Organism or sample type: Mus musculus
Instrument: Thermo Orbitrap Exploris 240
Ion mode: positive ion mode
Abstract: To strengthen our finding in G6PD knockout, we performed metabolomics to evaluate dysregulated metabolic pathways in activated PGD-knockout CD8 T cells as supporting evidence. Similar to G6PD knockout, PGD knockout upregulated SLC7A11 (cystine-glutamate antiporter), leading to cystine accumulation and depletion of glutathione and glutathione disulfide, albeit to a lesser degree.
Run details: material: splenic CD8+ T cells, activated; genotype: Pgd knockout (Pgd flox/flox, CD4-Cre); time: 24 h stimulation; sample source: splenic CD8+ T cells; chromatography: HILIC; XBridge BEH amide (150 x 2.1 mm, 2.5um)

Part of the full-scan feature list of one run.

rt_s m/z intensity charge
200 143.118 3.8e5 -
200 201.160 3.3e5 -
200 239.140 2.1e5 -
200 170.128 1.3e5 -
200 184.180 9.9e4 -
200 168.149 8.6e4 -
200 296.046 6.0e4 -
200 194.165 4.8e4 -
200 223.191 4.2e4 -
200 184.144 3.8e4 -
202 196.181 5.6e5 1
202 182.165 5.6e5 -
202 183.149 5.4e5 -
202 125.107 5.1e5 1
202 167.154 1.9e5 -
202 159.149 1.3e5 -
202 153.138 1.3e5 -
202 141.102 1.1e5 -
202 155.118 1.0e5 -
202 127.123 7.6e4 -
202 141.138 6.1e4 -
202 126.102 4.0e4 -
204 227.659 2.7e5 -
204 344.207 7.9e4 -
206 136.112 4.6e5 -
213 240.180 6.1e5 -
218 432.280 3.7e5 1
218 229.050 3.2e4 -
218 239.156 3.2e4 -
219 176.074 5.5e5 1
219 356.067 3.4e5 1
219 331.109 2.5e5 1
219 327.201 1.7e5 -
219 372.293 1.1e5 1
219 189.057 9.4e4 -
219 393.019 4.0e4 -
221 344.261 1.8e5 1
221 200.231 1.2e5 -
221 347.082 6.0e4 -
221 408.231 5.7e4 -
221 337.126 3.8e4 -
221 309.117 3.4e4 -
222 194.081 3.5e5 -
222 281.095 1.9e5 1
222 713.067 1.1e5 -
222 177.112 9.5e4 -
222 200.245 9.3e4 1
222 715.064 7.9e4 -
222 724.528 5.4e4 -
222 717.061 4.6e4 -
222 420.332 4.5e4 -
222 625.215 4.2e4 1
222 764.522 4.1e4 -
222 792.554 3.9e4 1
222 709.073 3.7e4 -
222 200.248 3.6e4 -
222 239.142 3.3e4 -
222 624.236 3.3e4 1
223 191.082 4.2e5 -
223 301.205 2.7e5 1
223 217.104 1.6e5 -
223 261.131 1.5e5 -
223 298.097 1.3e5 1
223 168.123 1.2e5 -
223 212.149 1.1e5 -
223 315.144 1.1e5 1
223 162.058 1.1e5 -
223 305.157 1.0e5 -
223 157.083 8.1e4 -
223 357.059 7.4e4 -
224 399.027 7.2e4 -
224 466.175 4.5e4 -
224 241.153 3.4e4 -
224 239.157 3.3e4 -
226 377.045 1.2e5 1
226 201.236 4.2e4 -
227 201.160 2.7e5 1
227 400.121 6.8e4 -
227 198.160 5.2e4 -
227 156.113 4.3e4 -
227 165.138 3.7e4 -
228 143.118 4.5e5 -
228 140.126 3.7e5 -
228 167.154 3.3e5 -
228 328.233 3.0e5 1
228 153.138 2.1e5 -
228 196.154 2.1e5 -
228 170.129 1.8e5 -
228 159.149 1.7e5 -
228 141.102 1.3e5 -
228 155.118 1.3e5 -
228 127.123 1.2e5 -
228 184.180 1.2e5 -
228 168.149 1.1e5 -
228 296.045 8.7e4 -
228 194.165 8.3e4 -
228 208.181 7.5e4 -
228 223.191 7.3e4 -
228 186.168 7.0e4 -
228 184.144 6.3e4 -
228 184.152 5.8e4 -
228 251.223 5.4e4 -
228 126.102 5.3e4 -
228 129.102 4.9e4 -
228 212.212 4.6e4 -
228 226.191 4.3e4 -
228 139.126 4.3e4 -
228 156.149 3.9e4 -
228 154.134 3.8e4 -
228 238.191 3.4e4 -
229 176.074 1.6e5 -
229 367.180 1.3e5 -
231 331.109 1.8e5 -
231 138.066 8.8e4 -
231 354.184 6.4e4 -
231 174.078 5.7e4 -
231 739.101 3.6e4 -
232 741.098 4.3e4 -
233 536.165 1.0e5 1
233 186.008 7.1e4 -
233 228.195 7.1e4 -
233 123.964 6.4e4 -
233 250.987 4.0e4 -
233 225.044 3.3e4 -
234 146.980 6.8e5 -
234 235.913 2.7e5 -
234 233.915 2.7e5 -
234 577.164 1.1e5 -
234 344.316 9.1e4 -
234 522.122 7.8e4 -
234 590.426 3.4e4 -
234 584.473 3.3e4 -
236 192.175 5.0e5 -
236 357.088 4.2e5 -
236 137.115 2.6e5 -
236 459.090 2.6e5 1
236 288.253 2.0e5 1
236 148.039 1.6e5 -
236 141.138 1.5e5 -
236 246.152 1.5e5 -
236 316.285 1.4e5 -
236 158.117 1.1e5 -
236 175.123 8.0e4 -
236 526.431 8.0e4 -
236 137.107 7.1e4 -
236 180.149 4.9e4 -
237 272.186 6.9e5 -
237 393.159 6.1e5 -
237 367.132 6.0e5 -
237 255.159 5.4e5 -
237 289.101 4.4e5 -
237 154.123 4.2e5 -
237 500.304 3.0e5 -
237 291.116 2.9e5 -
237 212.128 2.5e5 -
237 416.228 2.3e5 -
237 358.295 2.2e5 -
237 330.264 2.1e5 -
237 173.071 2.1e5 -
237 416.249 1.4e5 -
237 382.295 1.3e5 -
237 177.074 1.3e5 -
237 172.097 1.2e5 -
237 174.055 1.2e5 -
237 224.074 1.2e5 -
237 295.226 1.2e5 -
237 169.133 1.2e5 -
237 189.138 1.1e5 -
237 354.264 1.1e5 -
237 218.121 1.0e5 -
237 271.227 9.7e4 -
237 482.405 8.9e4 -
237 438.379 8.1e4 -
237 199.169 8.0e4 -
237 304.175 7.0e4 -
237 468.389 6.8e4 -
238 204.105 5.4e5 -
238 171.138 4.0e5 -
238 400.215 3.7e5 -
238 198.149 3.0e5 -
238 198.076 2.9e5 -
238 189.148 2.6e5 -
238 227.660 2.4e5 -
238 214.144 2.4e5 -
238 172.133 2.4e5 -
238 158.060 2.1e5 -
238 382.216 2.0e5 -
238 216.159 1.9e5 -
238 669.205 1.9e5 -
238 210.058 1.8e5 -
238 307.111 1.7e5 -
238 225.034 1.7e5 -
238 170.117 1.7e5 -
238 298.186 1.6e5 -
238 297.243 1.5e5 -
238 700.573 1.5e5 -
238 269.211 1.4e5 -
238 142.122 1.2e5 -
238 128.107 1.2e5 -
238 130.065 1.0e5 -
238 246.170 9.5e4 -
238 186.149 9.2e4 -
238 351.101 8.8e4 -
238 124.076 8.6e4 -
238 134.096 8.5e4 -
238 372.259 8.4e4 -
238 125.071 7.8e4 -
238 325.121 7.5e4 -
238 356.279 7.5e4 -
238 196.133 7.1e4 -
238 229.191 6.8e4 -
238 207.159 6.5e4 -
238 126.091 6.4e4 -
238 186.112 6.1e4 -
238 610.184 6.1e4 -
238 202.144 6.0e4 -
238 862.633 6.4e5 1
238 792.591 5.8e5 1
238 856.586 5.3e5 1
238 327.337 4.9e5 -
238 140.107 4.9e5 -
238 830.570 4.7e5 1
238 776.560 4.0e5 1
238 884.618 3.6e5 1
238 914.664 3.5e5 1
238 155.154 3.4e5 -
238 820.622 3.4e5 1
238 742.540 3.4e5 1
238 171.113 3.1e5 -
238 774.544 3.1e5 1
238 818.607 2.9e5 1
238 778.576 2.7e5 1
238 358.207 2.6e5 -
238 202.089 2.6e5 -
238 820.586 2.5e5 1
238 882.602 2.4e5 -
238 910.632 2.0e5 -
238 716.524 2.0e5 1
238 790.574 1.7e5 1
238 854.569 1.7e5 -
238 460.312 1.6e5 -
238 227.657 1.6e5 -
238 165.021 1.4e5 -
238 738.508 1.4e5 -
238 224.095 1.4e5 -
238 237.135 1.3e5 -
238 174.058 1.2e5 -
238 251.185 9.1e4 -
238 690.508 9.0e4 -
238 260.071 6.8e4 -
238 702.541 6.4e4 -
238 308.185 6.1e4 -
238 218.092 5.5e4 -
239 864.649 6.1e5 1
239 766.574 5.4e5 1
239 822.602 5.0e5 1
239 804.555 3.3e5 1
239 824.617 2.9e5 1
239 778.540 2.5e5 1
239 822.637 2.1e5 1
239 402.233 1.4e5 -
239 504.338 9.2e4 -
240 709.074 6.4e5 -
240 772.587 6.2e5 1
240 744.556 5.4e5 1
240 177.043 5.2e5 -
240 179.041 5.1e5 -
240 338.050 3.9e5 -
240 299.149 3.1e5 -
240 340.047 3.0e5 -
240 336.053 2.0e5 -
240 165.076 1.5e5 -
240 285.047 1.4e5 -
240 824.653 1.4e5 1
240 707.077 1.4e5 -
240 342.044 1.2e5 -
240 721.056 1.1e5 -
240 316.175 1.0e5 -
240 287.044 1.0e5 -
240 283.050 8.1e4 -
240 548.365 6.7e4 -
240 191.164 6.1e4 -
240 742.574 4.8e4 -
241 744.591 4.0e5 1
241 200.231 1.6e5 -
241 181.038 1.5e5 -
241 810.531 1.1e5 -
241 728.523 8.4e4 -
241 446.260 7.1e4 -
241 716.560 5.8e4 -
242 718.539 6.0e5 1
242 774.602 5.9e5 1
242 718.575 2.8e5 1
242 146.060 1.4e5 -
242 216.232 8.8e4 -
242 135.101 7.7e4 -
242 190.148 4.5e4 -
242 702.508 3.6e4 -
244 297.102 1.3e5 -
244 772.621 9.0e4 -
244 154.086 4.6e4 -
244 190.144 4.5e4 -
244 243.134 3.4e4 -
244 258.279 7.7e4 -
244 818.639 5.4e4 -
244 749.616 4.0e4 -
245 692.559 6.2e4 -
245 592.390 5.4e4 -
245 310.142 4.8e4 -
245 279.159 4.7e4 -
245 624.236 3.9e4 -
245 309.153 3.7e4 -
245 228.195 3.6e4 -
245 526.431 3.2e4 -
246 617.247 3.6e5 1
246 368.183 3.1e5 -
246 309.117 2.4e5 1
246 692.523 2.0e5 1
246 354.185 1.4e5 -
246 639.229 8.8e4 1
246 447.176 7.8e4 -
246 353.091 7.7e4 -
246 239.128 3.9e4 -
246 437.441 3.4e4 -
246 312.135 3.3e4 -
247 124.052 2.0e5 -
247 408.232 1.9e5 1
247 123.059 1.8e5 -
247 201.235 7.9e4 -
247 123.061 4.8e4 -
247 263.121 3.7e4 -
247 907.531 3.5e4 -
247 193.143 3.4e4 -
247 903.410 3.3e4 -
248 200.241 3.8e5 -
248 678.507 3.5e5 1
248 123.058 2.8e5 -
248 347.083 1.9e5 1
248 159.047 1.7e5 -
248 840.576 1.6e5 1
248 200.245 1.4e5 -
248 808.513 1.0e5 -
248 178.070 7.9e4 -
248 815.564 5.3e4 -
248 123.061 5.3e4 -
248 123.049 4.5e4 -
248 664.528 4.3e4 -
248 858.526 4.1e4 1
248 926.576 3.4e4 -
248 900.560 3.2e4 -
249 836.544 5.8e5 1
249 902.576 4.6e5 1
249 838.560 3.3e5 1
249 812.545 3.2e5 1
249 876.560 1.1e5 1
249 909.547 9.2e4 1
249 928.591 8.2e4 1
249 930.607 6.9e4 1
249 834.528 6.4e4 1
249 784.513 6.0e4 1
249 244.191 4.6e4 -
249 229.050 3.4e4 -
249 636.417 3.4e4 -
250 281.096 7.1e5 1
250 327.149 1.5e5 -
250 435.444 8.8e4 -
250 811.534 4.9e4 -
250 134.081 3.5e4 -
251 720.589 8.6e4 1
251 431.181 3.9e4 -
251 226.180 3.8e4 -
253 162.058 3.0e5 1
253 814.560 1.0e5 -
253 809.516 5.2e4 -
253 790.560 4.0e4 1
254 177.043 3.1e5 -
254 179.040 3.1e5 -
254 180.065 8.6e4 -
254 722.016 8.3e4 -
254 750.565 5.5e4 -
254 788.545 5.4e4 -
254 776.580 5.1e4 -
254 145.032 4.6e4 -
254 762.530 3.2e4 -
255 230.248 1.2e5 -
255 552.060 7.8e4 -
255 553.059 7.6e4 -
255 201.236 6.8e4 -
255 343.005 6.8e4 -
255 554.057 5.7e4 -
255 345.002 5.1e4 -
255 195.118 4.8e4 -
255 551.061 4.7e4 -
255 680.443 3.4e4 -
256 196.126 4.9e5 1
256 528.180 1.8e5 1
256 130.086 1.5e5 -
256 212.149 1.4e5 -
256 177.112 1.1e5 -
256 522.355 9.1e4 1
